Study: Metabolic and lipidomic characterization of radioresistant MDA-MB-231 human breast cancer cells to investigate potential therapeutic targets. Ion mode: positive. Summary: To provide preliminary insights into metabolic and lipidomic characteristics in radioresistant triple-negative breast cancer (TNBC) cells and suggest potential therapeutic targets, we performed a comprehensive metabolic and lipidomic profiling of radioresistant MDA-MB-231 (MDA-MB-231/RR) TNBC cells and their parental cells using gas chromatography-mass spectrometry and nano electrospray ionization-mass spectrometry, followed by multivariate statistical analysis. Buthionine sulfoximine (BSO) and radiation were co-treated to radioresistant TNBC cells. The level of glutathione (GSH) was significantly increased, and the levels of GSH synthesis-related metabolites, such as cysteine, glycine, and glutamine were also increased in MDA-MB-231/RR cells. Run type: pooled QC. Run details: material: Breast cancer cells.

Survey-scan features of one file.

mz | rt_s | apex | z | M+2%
816.0 | 98 | 1.5e4 | - | -
1033.9 | 98 | 1.5e4 | - | -
578.5 | 98 | 3.0e4 | - | -
746.5 | 98 | 2.8e4 | - | -
615.0 | 98 | 2.4e4 | - | -
1026.9 | 98 | 1.6e4 | - | -
820.8 | 98 | 2.2e4 | - | -
687.0 | 98 | 1.6e4 | - | -
606.1 | 98 | 1.5e4 | - | -
611.1 | 98 | 2.9e4 | - | -
758.2 | 98 | 2.7e4 | - | -
593.1 | 98 | 2.4e4 | - | -
563.5 | 98 | 2.2e4 | - | -
984.6 | 98 | 1.6e4 | - | -
640.0 | 98 | 1.5e4 | - | -
627.7 | 98 | 1.5e4 | - | -
1088.1 | 98 | 1.5e4 | - | -
720.4 | 98 | 3.4e4 | - | -
907.0 | 98 | 2.1e4 | - | -
607.7 | 98 | 1.7e4 | - | -
584.6 | 98 | 1.6e4 | - | -
816.9 | 98 | 3.0e4 | - | -
768.4 | 98 | 2.8e4 | - | -
784.0 | 98 | 2.0e4 | - | -
704.5 | 98 | 1.7e4 | - | -
1041.3 | 98 | 1.7e4 | - | -
685.1 | 98 | 1.7e4 | - | -
639.2 | 98 | 1.5e4 | - | -
631.0 | 98 | 1.5e4 | - | -
828.5 | 98 | 1.5e4 | - | -
1008.9 | 98 | 2.8e4 | - | -
985.2 | 98 | 2.5e4 | - | -
816.5 | 98 | 2.2e4 | - | -
796.3 | 98 | 2.1e4 | - | -
746.8 | 98 | 2.0e4 | - | -
564.5 | 98 | 2.0e4 | - | -
614.7 | 98 | 1.5e4 | - | -
579.8 | 98 | 1.5e4 | - | -
641.0 | 98 | 1.8e4 | - | -
795.5 | 98 | 1.7e4 | - | -
